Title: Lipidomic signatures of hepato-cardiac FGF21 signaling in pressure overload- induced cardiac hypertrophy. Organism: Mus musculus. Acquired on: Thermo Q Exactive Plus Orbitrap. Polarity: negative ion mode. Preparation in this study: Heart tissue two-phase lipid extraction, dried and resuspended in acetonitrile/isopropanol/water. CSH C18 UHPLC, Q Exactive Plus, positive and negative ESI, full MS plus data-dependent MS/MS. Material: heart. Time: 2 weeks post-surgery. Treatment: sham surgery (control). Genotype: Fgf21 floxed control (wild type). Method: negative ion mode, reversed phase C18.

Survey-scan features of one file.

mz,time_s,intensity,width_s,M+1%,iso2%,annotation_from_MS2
200.8581,619,1.8e6,18,-,-,
804.5567,619,1.5e6,12,51,15,C46H80NO8P [M-H]-
186.1027,619,5.3e5,67,-,-,
201.8582,619,3.8e5,18,-,-,
258.9010,619,5.5e5,18,-,-,
342.8559,620,4.0e5,12,-,-,
906.6249,623,1.1e6,10,54,15,PC 42:6; C50H88NO8P [M+HCOO]-
788.5825,623,1.3e6,11,49,12,
818.5929,623,8.2e5,18,44,12,
891.4697,626,4.0e5,9,61,16,
880.6087,628,3.5e6,13,54,16,
816.6333,628,3.1e5,12,-,-,
742.5410,629,1.8e7,13,45,11,
856.6084,630,2.6e6,16,53,15,PC 38:3; C46H86NO8P [M+HCOO]-
842.4655,630,1.3e6,10,-,-,
815.6299,630,5.6e5,13,-,-,SM 39:2;O2; C44H87N2O6P [M+HCOO]-
745.5495,630,3.4e5,12,-,-,
765.5863,630,2.9e5,23,-,-,
843.4680,632,7.1e5,8,-,-,
159.9744,632,4.8e5,29,-,-,
750.5450,634,1.2e6,12,45,13,
764.5827,634,7.0e5,25,-,-,
768.5573,634,8.9e5,12,46,18,C43H80NO8P [M-H]-
774.5457,635,1.0e8,11,50,13,
874.4706,635,1.0e7,10,63,20,
872.4765,635,5.4e5,10,51,-,
596.5266,636,1.9e6,10,39,7,
710.5042,638,4.2e5,10,45,15,
780.5549,638,4.1e5,10,56,14,
800.5609,639,2.0e6,12,53,16,
922.4765,639,3.3e5,17,-,-,
581.5271,640,3.8e5,58,41,-,
923.4749,642,8.6e5,22,55,19,
904.4817,642,2.9e5,11,69,20,
804.5566,646,9.0e6,11,51,13,PE 41:6; C46H80NO8P [M-H]-
953.4856,647,3.5e5,10,-,-,
258.9009,650,9.4e5,11,-,-,
868.6091,652,1.0e6,16,52,17,PC 39:4; C47H86NO8P [M+HCOO]-
791.6016,653,4.0e5,23,-,-,
790.5983,657,8.4e5,24,-,-,
199.8503,659,4.1e5,35,-,-,
894.6252,659,4.1e5,15,-,-,PC 41:5; C49H88NO8P [M+HCOO]-
674.5142,659,3.4e5,12,42,-,
215.8454,662,3.5e5,44,-,-,
776.5618,666,4.1e6,12,48,12,C45H80NO7P [M-H]-
780.5563,667,5.0e5,13,46,-,
906.6252,668,2.9e5,18,-,-,
259.9012,668,3.3e5,38,-,-,
201.8582,670,9.5e5,42,-,-,
212.9102,675,3.2e5,50,-,-,
792.5568,675,1.2e7,13,50,13,PE 40:5; C45H80NO8P [M-H]-
941.4855,677,4.6e5,12,54,20,
700.5300,677,2.1e6,14,42,11,C39H76NO7P [M-H]-
768.5564,679,2.9e6,11,48,11,PE 38:3; C43H80NO8P [M-H]-
844.6086,682,8.3e5,15,52,17,PC 37:2; C45H86NO8P [M+HCOO]-
200.8581,682,4.0e6,42,-,-,
818.5723,682,2.9e5,25,50,-,
258.9010,683,1.4e6,34,-,-,
198.8637,683,4.3e5,42,-,-,
258.9010,686,9.2e5,3,-,-,
750.5458,687,1.1e7,12,46,12,C43H78NO7P [M-H]-
882.6246,688,1.1e6,13,54,18,
899.4747,688,5.1e5,11,55,18,
850.4709,690,4.2e5,10,62,20,
159.9744,691,4.9e5,161,-,-,
803.6302,694,1.7e7,14,49,13,SM 38:1;O2; C43H87N2O6P [M+HCOO]-
829.6454,694,6.7e5,15,51,15,SM 40:2;O2; C45H89N2O6P [M+HCOO]-
952.5594,694,2.8e5,17,-,-,
906.6248,694,1.4e6,16,55,18,PC 42:6; C50H88NO8P [M+HCOO]-
926.4937,695,2.8e5,13,35,-,
780.5561,696,2.2e6,13,51,14,
876.4867,696,5.2e5,11,63,21,
776.5616,697,9.5e6,13,52,13,C45H80NO7P [M-H]-
925.4908,697,5.5e5,11,-,-,
788.5615,704,3.5e5,13,55,16,C46H80NO7P [M-H]-
816.6138,704,3.4e5,19,43,16,
201.8582,705,3.6e5,19,-,-,
806.5933,708,5.7e6,15,47,12,
200.8581,709,1.5e6,19,-,-,
258.9010,711,5.1e5,18,-,-,
342.8559,711,4.6e5,67,-,-,
818.5721,714,4.6e5,12,59,-,
341.8580,717,2.9e5,62,-,-,
855.6608,721,1.9e6,13,51,16,SM 42:3;O2; C47H91N2O6P [M+HCOO]-
726.5458,722,6.2e6,13,45,10,C41H78NO7P [M-H]-
875.4744,723,3.0e5,13,-,-,
752.5610,724,6.8e5,13,43,-,
756.5560,727,3.9e5,13,45,-,
829.6459,729,3.7e6,15,50,14,SM 40:2;O2; C45H89N2O6P [M+HCOO]-
832.6091,730,1.4e7,25,48,13,
778.5771,730,1.0e6,14,46,13,C45H82NO7P [M-H]-
788.5614,732,1.1e6,13,51,13,C46H80NO7P [M-H]-
794.5721,738,1.7e6,13,50,-,PE 40:4; C45H82NO8P [M-H]-
610.5424,738,1.4e6,10,40,9,
724.5202,738,6.7e5,10,43,-,
818.5724,744,2.7e6,12,52,13,PE 42:6; C47H82NO8P [M-H]-
212.9102,750,3.4e5,54,-,-,
258.9010,750,1.1e6,15,-,-,
882.6249,751,3.2e5,18,57,-,PC 40:4; C48H88NO8P [M+HCOO]-
258.9010,755,1.1e6,3,-,-,
